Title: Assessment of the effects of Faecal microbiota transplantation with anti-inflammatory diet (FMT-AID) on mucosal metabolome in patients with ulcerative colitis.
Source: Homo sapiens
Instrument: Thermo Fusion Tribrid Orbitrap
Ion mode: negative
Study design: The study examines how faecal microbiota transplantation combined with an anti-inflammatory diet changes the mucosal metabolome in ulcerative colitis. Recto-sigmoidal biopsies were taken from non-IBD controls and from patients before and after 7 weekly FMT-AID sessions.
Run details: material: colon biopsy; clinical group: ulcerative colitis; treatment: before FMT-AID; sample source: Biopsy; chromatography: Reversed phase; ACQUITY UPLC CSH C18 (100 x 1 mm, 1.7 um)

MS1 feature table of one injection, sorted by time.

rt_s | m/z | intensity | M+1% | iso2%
646 | 327.192 | 5.8e4 | - | -
646 | 284.223 | 2.5e4 | - | -
646 | 301.239 | 1.8e4 | - | -
646 | 311.180 | 1.8e4 | - | -
646 | 437.304 | 1.5e4 | - | -
646 | 140.035 | 8.5e3 | - | -
648 | 317.212 | 4.5e4 | - | -
648 | 494.326 | 3.8e4 | 24 | -
648 | 421.227 | 3.2e4 | - | -
648 | 464.334 | 2.7e4 | - | -
648 | 327.164 | 2.7e4 | - | -
648 | 535.311 | 1.6e4 | - | -
648 | 325.121 | 1.4e4 | - | -
648 | 601.516 | 1.3e4 | - | -
648 | 429.174 | 1.1e4 | - | -
648 | 100.935 | 9.9e3 | - | -
648 | 400.156 | 8.8e3 | - | -
649 | 255.233 | 9.5e4 | 18 | -
649 | 447.333 | 7.7e4 | 25 | -
649 | 313.239 | 5.7e4 | - | -
649 | 526.315 | 3.7e4 | - | -
649 | 403.164 | 1.3e4 | - | -
649 | 365.225 | 8.5e3 | - | -
649 | 701.513 | 7.8e3 | - | -
649 | 297.163 | 7.8e3 | - | -
651 | 496.341 | 5.9e4 | 29 | -
651 | 612.331 | 5.9e4 | 33 | -
651 | 299.223 | 4.8e4 | - | -
651 | 509.396 | 4.4e4 | - | -
651 | 445.333 | 3.3e4 | - | -
651 | 438.263 | 2.0e4 | - | -
651 | 191.020 | 1.1e4 | - | -
651 | 327.291 | 1.0e4 | - | -
651 | 100.926 | 9.8e3 | - | -
653 | 333.221 | 5.4e4 | - | -
653 | 554.383 | 3.8e4 | - | -
653 | 592.266 | 2.3e4 | - | -
653 | 367.247 | 2.2e4 | - | -
653 | 656.319 | 1.9e4 | - | -
653 | 335.218 | 1.5e4 | - | -
653 | 532.341 | 1.3e4 | - | -
653 | 500.296 | 1.1e4 | - | -
653 | 287.223 | 9.0e3 | - | -
653 | 193.087 | 8.8e3 | - | -
655 | 529.281 | 5.8e4 | - | -
655 | 492.346 | 3.2e4 | - | -
655 | 632.319 | 2.0e4 | - | -
656 | 568.266 | 9.8e4 | 28 | -
656 | 528.300 | 3.6e4 | - | -
656 | 528.274 | 3.1e4 | - | -
656 | 90.994 | 3.0e4 | - | -
656 | 500.300 | 2.9e4 | - | -
656 | 600.204 | 2.8e4 | - | -
656 | 544.266 | 2.8e4 | - | -
656 | 500.157 | 1.6e4 | - | -
656 | 500.306 | 1.3e4 | - | -
656 | 300.035 | 1.1e4 | - | -
658 | 711.423 | 6.5e4 | 52 | -
658 | 295.228 | 6.4e4 | - | -
658 | 394.333 | 5.2e4 | 31 | -
658 | 727.418 | 4.7e4 | 38 | -
658 | 418.245 | 4.6e4 | - | -
658 | 489.286 | 4.4e4 | 33 | -
658 | 635.480 | 2.2e4 | - | -
658 | 717.528 | 1.6e4 | - | -
658 | 747.400 | 1.6e4 | - | -
658 | 670.473 | 1.6e4 | - | -
658 | 185.118 | 1.2e4 | - | -
658 | 446.336 | 1.2e4 | - | -
658 | 733.551 | 9.4e3 | - | -
658 | 596.526 | 8.4e3 | - | -
658 | 249.113 | 7.4e3 | - | -
660 | 503.298 | 9.6e4 | - | -
660 | 464.279 | 4.9e4 | - | -
660 | 552.331 | 3.0e4 | - | -
660 | 470.198 | 2.1e4 | - | -
660 | 537.416 | 1.6e4 | - | -
660 | 365.270 | 1.2e4 | - | -
660 | 850.561 | 1.1e4 | - | -
662 | 700.529 | 6.8e4 | 47 | -
662 | 383.190 | 2.2e4 | - | -
662 | 91.006 | 1.6e4 | - | -
662 | 449.255 | 1.5e4 | - | -
662 | 477.247 | 1.4e4 | - | -
662 | 175.078 | 1.3e4 | - | -
662 | 569.498 | 1.1e4 | - | -
662 | 724.530 | 1.1e4 | - | -
662 | 227.129 | 8.9e3 | - | -
664 | 614.347 | 7.4e4 | - | -
664 | 746.514 | 5.5e4 | 57 | -
664 | 451.283 | 4.3e4 | - | -
664 | 716.524 | 4.0e4 | - | -
664 | 531.273 | 2.4e4 | - | -
664 | 574.497 | 2.0e4 | - | -
664 | 294.183 | 2.0e4 | - | -
664 | 377.246 | 1.9e4 | - | -
664 | 594.282 | 1.7e4 | - | -
664 | 319.192 | 1.3e4 | - | -
664 | 617.418 | 1.3e4 | - | -
664 | 499.310 | 1.2e4 | - | -
664 | 402.250 | 1.1e4 | - | -
665 | 283.264 | 4.8e4 | - | -
665 | 257.212 | 3.6e4 | - | -
665 | 581.255 | 3.2e4 | 42 | -
665 | 512.299 | 2.7e4 | - | -
665 | 325.238 | 2.3e4 | - | -
665 | 349.275 | 2.0e4 | - | -
665 | 435.288 | 1.8e4 | - | -
665 | 467.374 | 1.7e4 | - | -
665 | 771.519 | 1.5e4 | - | -
665 | 325.275 | 1.4e4 | - | -
665 | 133.014 | 1.1e4 | - | -
665 | 321.220 | 1.0e4 | - | -
665 | 329.270 | 9.3e3 | - | -
665 | 145.931 | 8.2e3 | - | -
667 | 608.319 | 9.5e4 | 26 | -
667 | 590.347 | 8.0e4 | 33 | -
667 | 530.302 | 4.5e4 | - | -
667 | 428.317 | 4.2e4 | 30 | -
667 | 555.483 | 3.3e4 | - | -
667 | 381.338 | 3.3e4 | 26 | -
667 | 487.278 | 2.2e4 | - | -
667 | 626.277 | 2.0e4 | - | -
667 | 325.196 | 1.9e4 | - | -
667 | 311.179 | 1.6e4 | - | -
667 | 269.131 | 1.0e4 | - | -
667 | 405.241 | 1.0e4 | - | -
667 | 646.427 | 8.9e3 | - | -
667 | 153.019 | 8.4e3 | - | -
669 | 381.174 | 6.6e4 | - | -
669 | 313.275 | 2.9e4 | - | -
669 | 91.013 | 2.2e4 | - | -
669 | 447.252 | 2.2e4 | - | -
669 | 328.258 | 9.5e3 | - | -
669 | 289.148 | 9.1e3 | - | -
671 | 653.406 | 6.6e4 | 42 | -
671 | 520.266 | 4.9e4 | - | -
671 | 91.005 | 4.4e4 | - | -
671 | 486.286 | 3.9e4 | - | -
671 | 368.281 | 3.2e4 | - | -
671 | 395.263 | 1.5e4 | - | -
671 | 421.272 | 1.3e4 | - | -
671 | 441.253 | 9.2e3 | - | -
671 | 411.207 | 8.6e3 | - | -
671 | 125.035 | 8.5e3 | - | -
671 | 424.255 | 8.4e3 | - | -
672 | 421.296 | 9.1e4 | - | -
672 | 554.479 | 9.1e4 | - | -
672 | 341.196 | 7.1e4 | 24 | -
672 | 513.322 | 6.9e4 | 37 | -
672 | 460.283 | 6.4e4 | - | -
672 | 468.182 | 4.9e4 | 23 | -
672 | 691.399 | 3.7e4 | - | -
672 | 353.216 | 3.5e4 | - | -
672 | 403.262 | 3.4e4 | - | -
672 | 429.180 | 2.2e4 | - | -
672 | 355.264 | 1.5e4 | - | -
672 | 544.451 | 1.5e4 | - | -
672 | 552.204 | 1.4e4 | - | -
672 | 426.172 | 1.0e4 | - | -
672 | 339.188 | 9.9e3 | - | -
672 | 769.503 | 8.7e3 | - | -
674 | 173.539 | 5.9e4 | - | -
674 | 518.362 | 2.4e4 | - | -
674 | 381.247 | 2.2e4 | - | -
674 | 376.234 | 1.4e4 | - | -
674 | 325.249 | 1.2e4 | - | -
674 | 130.929 | 1.2e4 | - | -
674 | 410.177 | 1.1e4 | - | -
674 | 311.229 | 1.1e4 | - | -
674 | 453.263 | 8.6e3 | - | -
674 | 130.960 | 8.3e3 | - | -
676 | 514.279 | 6.2e4 | 19 | -
676 | 267.144 | 4.2e4 | - | -
676 | 401.246 | 4.1e4 | - | -
676 | 303.200 | 1.9e4 | - | -
676 | 745.551 | 1.5e4 | - | -
676 | 506.325 | 1.3e4 | - | -
676 | 640.425 | 1.2e4 | - | -
676 | 403.307 | 1.1e4 | - | -
676 | 321.211 | 1.1e4 | - | -
676 | 180.030 | 9.0e3 | - | -
676 | 285.126 | 8.9e3 | - | -
678 | 731.405 | 7.3e4 | 45 | 29
678 | 77.270 | 4.0e4 | - | -
678 | 634.334 | 3.7e4 | - | -
678 | 741.434 | 3.3e4 | - | -
678 | 342.265 | 2.4e4 | - | -
678 | 557.458 | 9.8e3 | - | -
680 | 91.013 | 3.2e4 | - | -
680 | 431.190 | 2.5e4 | - | -
681 | 546.282 | 9.5e4 | 26 | -
681 | 361.215 | 5.3e4 | - | -
681 | 304.084 | 4.6e4 | - | -
681 | 437.327 | 2.6e4 | - | -
681 | 578.219 | 2.6e4 | - | -
681 | 420.260 | 2.5e4 | - | -
681 | 239.060 | 1.6e4 | - | -
681 | 375.185 | 1.0e4 | - | -
681 | 112.023 | 8.5e3 | - | -
